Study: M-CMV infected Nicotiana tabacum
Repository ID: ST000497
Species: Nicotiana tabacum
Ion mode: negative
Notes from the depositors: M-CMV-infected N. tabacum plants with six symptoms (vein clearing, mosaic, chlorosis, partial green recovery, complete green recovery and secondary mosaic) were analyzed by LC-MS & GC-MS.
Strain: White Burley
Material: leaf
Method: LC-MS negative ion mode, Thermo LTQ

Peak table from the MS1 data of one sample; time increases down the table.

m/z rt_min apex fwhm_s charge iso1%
493.7 5.37 1.4e3 5 - -
613.6 5.37 4.0e3 3 1 52
756.0 5.37 3.3e3 2 - -
364.3 5.37 2.1e3 5 - -
461.5 5.37 2.0e3 11 - -
320.4 5.37 1.9e3 3 - -
690.1 5.37 1.1e3 2 - -
407.6 5.38 2.8e3 2 - -
275.3 5.38 2.7e3 2 - -
756.5 5.38 2.6e3 6 - -
429.4 5.38 2.3e3 3 - -
844.7 5.38 2.2e3 5 - -
821.8 5.39 4.1e3 6 - -
628.8 5.39 3.7e3 5 - -
693.3 5.39 2.0e3 5 - -
363.2 5.39 1.7e3 3 - -
765.4 5.39 1.6e3 3 - -
671.6 5.39 1.1e3 2 - -
239.4 5.39 4.5e3 4 - -
175.1 5.39 2.6e3 20 - -
754.3 5.39 2.5e3 3 - -
110.9 5.39 2.1e3 3 - -
826.7 5.39 1.8e3 2 - -
351.4 5.40 5.4e3 3 - -
803.4 5.40 4.8e3 4 - -
813.7 5.40 4.0e3 2 - -
391.3 5.40 3.3e3 5 - -
479.6 5.40 2.4e3 6 - -
697.7 5.40 2.3e3 6 - -
368.5 5.40 2.0e3 4 - -
512.6 5.40 2.0e3 3 - -
955.9 5.40 1.9e3 6 - -
901.7 5.40 1.9e3 5 - -
722.6 5.40 1.9e3 6 - -
139.1 5.40 1.1e3 6 - -
300.3 5.41 5.3e3 2 - -
725.0 5.41 4.4e3 3 - -
94.0 5.41 3.0e3 11 - -
686.6 5.41 2.4e3 3 - -
618.3 5.41 2.3e3 4 - -
890.2 5.41 2.2e3 3 1 59
785.1 5.41 2.1e3 4 - -
739.5 5.42 4.3e3 3 - -
685.6 5.42 2.8e3 7 - -
350.8 5.42 2.4e3 4 - -
496.3 5.42 2.2e3 3 - -
499.5 5.42 1.7e3 3 - -
191.2 5.42 1.7e3 7 - -
715.8 5.42 1.5e3 6 - -
120.1 5.42 1.4e3 8 - -
855.0 5.42 1.4e3 4 - -
486.3 5.42 5.2e3 1 - -
775.7 5.42 3.8e3 4 - -
609.7 5.42 3.6e3 3 - -
796.7 5.42 2.1e3 4 - -
443.4 5.42 2.0e3 6 - -
177.2 5.42 1.7e3 3 - -
632.9 5.43 5.7e3 2 - -
641.6 5.43 4.8e3 6 - -
315.3 5.43 3.6e3 3 - -
579.4 5.43 3.5e3 2 - -
884.6 5.43 3.3e3 5 - -
666.7 5.43 2.4e3 5 - -
551.1 5.43 2.0e3 5 - -
836.8 5.43 1.8e3 15 - -
932.2 5.43 1.6e3 4 - -
505.6 5.44 6.0e3 10 - -
728.8 5.44 5.7e3 4 1 67
770.0 5.44 5.7e3 2 - -
673.7 5.44 5.4e3 4 1 63
640.7 5.44 5.2e3 2 - -
416.4 5.44 5.1e3 3 - -
973.2 5.44 4.6e3 4 - -
638.9 5.44 4.0e3 5 - -
778.5 5.44 4.0e3 2 - -
317.5 5.44 3.8e3 4 - -
529.4 5.44 3.8e3 3 - -
764.7 5.44 3.4e3 3 - -
675.6 5.44 3.3e3 3 - -
972.1 5.44 3.3e3 2 - -
681.4 5.44 3.1e3 3 - -
521.5 5.44 3.0e3 7 - -
358.2 5.44 3.0e3 9 - -
608.8 5.44 2.9e3 3 - -
286.4 5.44 2.9e3 3 - -
580.5 5.44 2.8e3 4 - -
111.1 5.44 2.5e3 9 - -
522.9 5.44 2.4e3 3 - -
955.0 5.44 2.1e3 4 - -
629.7 5.44 2.0e3 4 - -
708.1 5.44 1.8e3 4 - -
547.3 5.44 1.5e3 5 - -
691.9 5.44 1.5e3 5 - -
480.7 5.44 1.5e3 2 - -
476.5 5.44 4.7e3 5 - -
627.6 5.44 3.8e3 7 - -
728.1 5.44 3.4e3 3 - -
456.8 5.44 3.2e3 6 - -
747.4 5.44 2.3e3 6 - -
956.6 5.44 1.9e3 8 - -
